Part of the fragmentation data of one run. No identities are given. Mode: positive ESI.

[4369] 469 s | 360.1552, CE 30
mz,intensity
70.0652,65
72.0806,16
84.0813,72
86.0968,53
120.0805,20
126.0915,24
201.1228,44
229.1358,16
245.1287,20
271.1437,46
272.1399,39
314.1512,26
317.1499,75
360.1525,100

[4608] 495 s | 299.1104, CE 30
mz,intensity
70.0651,1
82.8733,1
84.0810,1
86.0968,3
87.0438,1
184.1443,2
211.7905,1
299.1103,100

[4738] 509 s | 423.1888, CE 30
mz,intensity
86.0968,1
423.1888,100

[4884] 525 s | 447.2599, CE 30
mz,intensity
70.0652,11
86.0969,5
217.1340,4
271.0601,100
334.1763,7
342.1479,6
447.2634,9

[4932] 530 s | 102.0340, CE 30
mz,intensity
56.9651,87
60.0447,88
60.0811,57
60.9867,29
70.0128,37
74.0602,51
74.0966,30
78.9974,78
79.0184,54
97.0079,100

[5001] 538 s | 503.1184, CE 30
mz,intensity
255.0652,100

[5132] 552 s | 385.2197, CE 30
mz,intensity
70.0651,2
84.0809,2
86.0967,3
149.9627,1
172.9799,1
210.2239,1
252.1695,1
314.2661,1
385.2192,100

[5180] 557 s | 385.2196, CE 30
mz,intensity
70.0652,1
72.0812,1
84.0810,1
86.0968,2
99.1244,1
108.0043,1
120.0812,1
151.0391,1
341.0109,1
367.2066,1
385.2197,100

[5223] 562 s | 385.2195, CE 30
mz,intensity
53.0632,1
70.0653,3
72.0808,1
84.0810,3
86.0967,4
101.8528,1
120.0806,2
121.0644,1
151.0391,1
298.0719,2
340.0825,3
385.2199,100

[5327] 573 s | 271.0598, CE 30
mz,intensity
70.0651,3
81.0705,1
124.0865,1
187.0851,1
196.1694,3
208.9123,3
213.1963,3
215.0704,2
271.0600,100

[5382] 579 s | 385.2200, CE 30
mz,intensity
70.0651,3
84.0809,2
86.0967,5
93.8561,2
136.0756,2
151.0391,3
155.9458,2
337.0708,3
385.2194,100

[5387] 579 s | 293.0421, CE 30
mz,intensity
86.0971,3
107.0851,2
188.1084,3
229.9156,2
239.0359,2
293.0420,100

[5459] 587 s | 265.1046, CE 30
mz,intensity
106.9630,3
265.1047,100

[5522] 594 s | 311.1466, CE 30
mz,intensity
120.0799,1
180.1020,2
210.8249,2
225.0811,1
253.1565,2
293.2112,2
311.1463,100

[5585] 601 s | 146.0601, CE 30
mz,intensity
50.1879,6
73.3395,6
90.2612,6
104.0695,6
128.0503,9
146.0601,100

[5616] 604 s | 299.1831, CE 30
mz,intensity
70.0651,4
111.8817,1
116.0704,4
140.0704,4
299.1828,100

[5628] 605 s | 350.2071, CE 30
mz,intensity
84.0812,87
86.0968,18
148.1124,4
176.1066,5
193.1338,7
204.1026,4
221.1289,5
259.1799,4
276.2061,6
286.1921,5
304.2020,72
322.2136,4
350.2036,100

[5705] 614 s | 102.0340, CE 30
mz,intensity
56.9651,93
57.0703,28
58.0656,27
60.0447,72
60.0809,71
60.9865,25
70.0127,70
74.0600,80
74.0964,32
78.9971,61
79.0181,85
97.0080,100

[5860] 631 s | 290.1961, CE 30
mz,intensity
93.9892,100
121.9138,85

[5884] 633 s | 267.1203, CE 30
mz,intensity
267.0536,1
267.1203,100
267.1883,1

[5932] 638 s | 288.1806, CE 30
mz,intensity
53.3530,36
57.1496,32
166.4079,40
209.5217,100

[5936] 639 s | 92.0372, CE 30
mz,intensity
52.0186,66
52.6130,34
74.8067,28
89.0025,100

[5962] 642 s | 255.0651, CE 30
mz,intensity
137.0238,1
255.0650,100

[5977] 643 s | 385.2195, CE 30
mz,intensity
84.0814,2
86.0965,4
151.0386,2
192.7844,2
209.8397,3
385.2192,100

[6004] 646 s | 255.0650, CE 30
mz,intensity
57.0700,3
69.0695,2
83.0854,2
84.0810,2
95.0854,2
111.0439,2
255.0652,100

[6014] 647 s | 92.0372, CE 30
mz,intensity
52.0186,81
71.0489,28
89.0022,100
90.1100,30

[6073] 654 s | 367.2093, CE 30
mz,intensity
83.0491,2
86.0968,2
107.0999,2
179.2285,2
349.1988,2
367.2100,100

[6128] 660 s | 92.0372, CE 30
mz,intensity
52.0186,46
87.2371,20
89.0024,100

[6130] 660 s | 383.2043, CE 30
mz,intensity
65.4838,2
84.0812,4
91.7887,2
187.4197,3
383.2061,100

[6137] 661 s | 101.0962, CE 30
mz,intensity
55.0545,100
57.0702,14
59.0493,46
59.0525,11
62.0193,10
83.0860,93

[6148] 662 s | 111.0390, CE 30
mz,intensity
78.9993,21
88.0046,100
97.0099,18
106.0870,13

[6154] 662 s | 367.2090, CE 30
mz,intensity
86.0966,2
87.0857,1
124.0404,1
216.1396,1
348.8327,1
349.1989,2
367.2090,100

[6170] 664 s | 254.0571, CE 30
mz,intensity
118.0412,10
137.0234,15
137.1452,4
156.1431,4
254.0569,100

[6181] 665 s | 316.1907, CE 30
mz,intensity
86.0968,2
164.0683,2
316.1908,100

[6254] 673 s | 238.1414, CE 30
mz,intensity
70.3954,2
84.1938,2
90.7613,3
121.4197,2
122.8635,3
142.3363,3
191.5998,3
238.1385,100

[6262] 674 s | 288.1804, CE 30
mz,intensity
56.0463,50
123.0128,47
210.1256,100

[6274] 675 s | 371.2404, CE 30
mz,intensity
371.2404,100

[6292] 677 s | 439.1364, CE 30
mz,intensity
70.0649,2
86.0964,3
96.9670,2
197.0729,2
393.2123,4
439.1357,100

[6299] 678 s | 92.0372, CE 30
mz,intensity
52.0185,82
70.3511,33
74.9347,30
89.0022,100

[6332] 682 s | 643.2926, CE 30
mz,intensity
138.0218,6
156.0326,45
209.1327,9
213.1632,4
227.1434,10
238.0741,6
319.2417,20
337.2525,38
492.2780,100
510.2887,48
528.2986,36
546.3101,26

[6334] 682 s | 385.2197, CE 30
mz,intensity
86.0968,1
129.9828,1
289.9840,1
296.9838,1
385.2194,100

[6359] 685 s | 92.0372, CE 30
mz,intensity
52.0184,78
75.7633,45
89.0025,100

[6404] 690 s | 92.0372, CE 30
mz,intensity
52.0185,100
68.6794,30
69.4984,32
69.9990,36
89.0023,95
90.2001,31

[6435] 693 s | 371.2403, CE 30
mz,intensity
61.0495,1
84.0811,1
86.0971,1
203.1776,1
233.0810,1
260.7526,1
310.2437,1
353.1366,1
371.2405,100

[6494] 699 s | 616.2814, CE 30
mz,intensity
126.0220,20
128.0177,13
210.1364,10
228.1467,11
320.2456,29
338.2559,60
463.2705,90
465.2699,100
481.2810,43
483.2804,54
499.2921,39
501.2907,50
517.3021,15
519.3019,20

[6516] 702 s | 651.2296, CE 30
mz,intensity
86.0969,6
264.1231,5
518.2189,8
536.2355,100

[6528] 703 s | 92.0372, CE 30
mz,intensity
52.0185,100
87.0215,52
89.0024,99

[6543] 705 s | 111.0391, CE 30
mz,intensity
55.0547,14
73.0538,12
78.9992,27
88.0045,100
97.0099,16

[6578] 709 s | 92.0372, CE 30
mz,intensity
52.0186,100
66.0212,40
72.3621,38

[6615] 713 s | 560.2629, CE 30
mz,intensity
64.9522,1
86.0969,4
184.0736,4
429.9707,1
472.1453,1
524.1921,2
542.2050,2
554.9883,1
560.2643,100

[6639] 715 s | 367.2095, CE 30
mz,intensity
70.0651,6
86.8653,1
102.8550,2
143.9031,1
229.1550,2
349.2009,2
361.2606,1
367.2092,100

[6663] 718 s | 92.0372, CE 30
mz,intensity
52.0185,100
57.5717,27
61.3967,27
76.5471,31
89.0022,64

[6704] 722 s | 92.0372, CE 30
mz,intensity
52.0184,100
70.1476,36
76.1802,31
89.0023,96

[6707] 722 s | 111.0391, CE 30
mz,intensity
69.0696,13
78.9989,23
87.9938,18
88.0045,100
97.0094,21

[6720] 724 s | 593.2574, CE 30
mz,intensity
65.9228,4
166.0865,14
180.1025,6
344.1701,11
345.1807,100
468.2494,34
470.2657,10
478.2629,12
496.2735,10

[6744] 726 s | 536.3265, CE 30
mz,intensity
126.0219,18
128.0176,39
320.2473,7
338.2560,15
356.2669,8
463.2702,4
465.2694,39
481.2816,7
483.2800,100
501.2899,10

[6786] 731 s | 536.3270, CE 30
mz,intensity
86.0968,5
126.0220,12
128.0177,32
320.2452,7
338.2555,15
356.2674,8
463.2753,4
465.2697,41
483.2802,100
501.2926,15

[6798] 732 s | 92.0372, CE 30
mz,intensity
52.0186,100
60.9289,38
87.9332,35
89.0025,49

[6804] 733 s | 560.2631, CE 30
mz,intensity
70.0650,5
72.0805,4
86.0966,6
140.0585,2
147.0768,2
177.0541,3
213.1591,3
560.2610,100

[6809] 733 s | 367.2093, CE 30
mz,intensity
84.0814,2
90.9601,2
134.0964,2
171.1459,2
197.1280,3
208.0970,6
276.1954,6
303.2065,7
321.2156,4
339.2267,3
349.2057,2
367.2099,100

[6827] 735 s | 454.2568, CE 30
mz,intensity
51.0099,5
85.0290,7
86.0967,27
142.0267,100
182.0923,6
277.2155,20
341.7213,7
418.2293,7
436.2423,10

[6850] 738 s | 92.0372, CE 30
mz,intensity
51.4544,23
52.0186,80
56.0134,20
71.1602,19
89.0023,100

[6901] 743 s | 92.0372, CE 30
mz,intensity
52.0186,80
60.8998,21
86.0290,19
89.0023,100

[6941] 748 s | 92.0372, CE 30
mz,intensity
51.2336,24
52.0184,100
89.0022,62

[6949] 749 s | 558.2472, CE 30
mz,intensity
62.0248,3
62.0285,1
86.0967,1
106.0314,1
156.9018,1
176.0759,1
367.0804,1
532.9424,1
558.2470,100

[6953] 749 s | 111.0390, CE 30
mz,intensity
55.0546,16
74.9720,18
88.0046,100
97.0100,15

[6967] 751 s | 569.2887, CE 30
mz,intensity
60.0809,6
70.0651,12
72.0806,4
85.0290,14
86.0967,14
87.1013,4
122.0269,6
130.0499,5
145.1461,4
229.2805,4
244.1420,5
443.0347,5
533.1735,4
569.2892,100

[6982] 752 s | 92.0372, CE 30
mz,intensity
50.0536,30
52.0186,100
52.1524,28
56.8519,27
59.2640,31
89.0026,81

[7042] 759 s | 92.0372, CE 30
mz,intensity
50.1203,24
51.4655,23
52.0186,100
74.0821,25
74.6538,25
89.0025,78

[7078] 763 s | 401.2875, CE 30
mz,intensity
72.0807,1
82.0670,1
86.0969,2
105.0338,1
258.1144,1
275.1041,2
347.3895,1
401.2880,100

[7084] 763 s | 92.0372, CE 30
mz,intensity
52.0185,100
82.0277,25
84.0877,23
89.0021,41

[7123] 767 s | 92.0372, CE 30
mz,intensity
52.0185,100
53.4510,27
55.6245,27
74.5424,26
89.0023,88

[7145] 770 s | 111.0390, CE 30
mz,intensity
55.0546,28
88.0047,100

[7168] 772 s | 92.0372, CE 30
mz,intensity
52.0187,100
70.7500,24
80.7389,22
83.5017,26
89.0025,90
89.2892,24

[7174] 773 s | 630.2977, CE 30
mz,intensity
109.1014,9
253.1948,7
255.2115,7
363.3036,15
381.3151,100
399.3259,93
417.3366,64
434.3624,8
435.3467,27
452.3736,24
461.2724,6
470.3844,12
479.2827,21
497.2934,20

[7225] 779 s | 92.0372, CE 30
mz,intensity
52.0185,100
58.9609,18
66.0430,22
79.9970,21
89.0023,55

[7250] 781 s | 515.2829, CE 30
mz,intensity
57.9195,2
86.0965,3
203.0523,2
229.1552,3
353.2330,2
431.8460,2
455.2618,3
455.7688,2
469.3010,2
497.2711,4
515.2828,100

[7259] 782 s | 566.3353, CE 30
mz,intensity
330.4045,18
397.3089,40
402.0979,19
415.3202,57
433.3354,100
495.2758,31

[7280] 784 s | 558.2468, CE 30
mz,intensity
62.0248,3
62.0287,1
77.9625,1
117.9753,1
227.8332,1
385.2583,1
537.1527,1
558.2470,100

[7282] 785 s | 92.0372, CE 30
mz,intensity
52.0186,100
52.5992,27
89.0022,66
89.8109,23

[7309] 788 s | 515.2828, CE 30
mz,intensity
61.8936,1
126.0214,2
138.1177,1
336.1675,1
336.2375,2
337.2412,2
353.2266,2
386.4040,1
425.2481,2
462.2597,2
479.2626,2
480.2736,5
497.2637,3
515.2755,100

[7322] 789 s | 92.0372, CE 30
mz,intensity
52.0186,100
70.3486,22
83.8239,19
85.8264,21
89.0024,64

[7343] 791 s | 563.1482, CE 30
mz,intensity
56.0130,1
141.1069,1
173.1336,1
445.1210,3
504.1352,22
545.1324,1
563.1488,100

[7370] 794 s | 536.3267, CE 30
mz,intensity
126.0218,4
128.0176,10
210.1367,5
227.1433,4
228.1480,5
320.2452,12
338.2557,23
340.2618,5
463.2712,10
465.2696,100
483.2802,44
501.2910,23
519.3022,6

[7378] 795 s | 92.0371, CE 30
mz,intensity
51.1511,20
51.4949,19
51.6975,19
52.0185,100
62.8430,19
77.6896,22
89.0020,52
92.0368,19

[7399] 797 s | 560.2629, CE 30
mz,intensity
52.9600,1
315.7063,1
524.1936,1
560.2627,100

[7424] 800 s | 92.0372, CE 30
mz,intensity
52.0186,100
58.6366,16
73.3928,17
89.0022,51

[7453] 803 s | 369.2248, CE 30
mz,intensity
189.1239,1
369.2245,100

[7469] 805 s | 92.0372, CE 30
mz,intensity
52.0185,100
88.0115,20
89.0019,53
92.0370,29

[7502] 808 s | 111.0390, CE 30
mz,intensity
55.0545,18
78.9997,12
88.0047,100
97.0099,15

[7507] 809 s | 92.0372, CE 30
mz,intensity
52.0186,100
66.5121,18
67.2606,22
89.0021,61

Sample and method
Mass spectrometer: Thermo Q Exactive Orbitrap
Run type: pooled QC
Sample: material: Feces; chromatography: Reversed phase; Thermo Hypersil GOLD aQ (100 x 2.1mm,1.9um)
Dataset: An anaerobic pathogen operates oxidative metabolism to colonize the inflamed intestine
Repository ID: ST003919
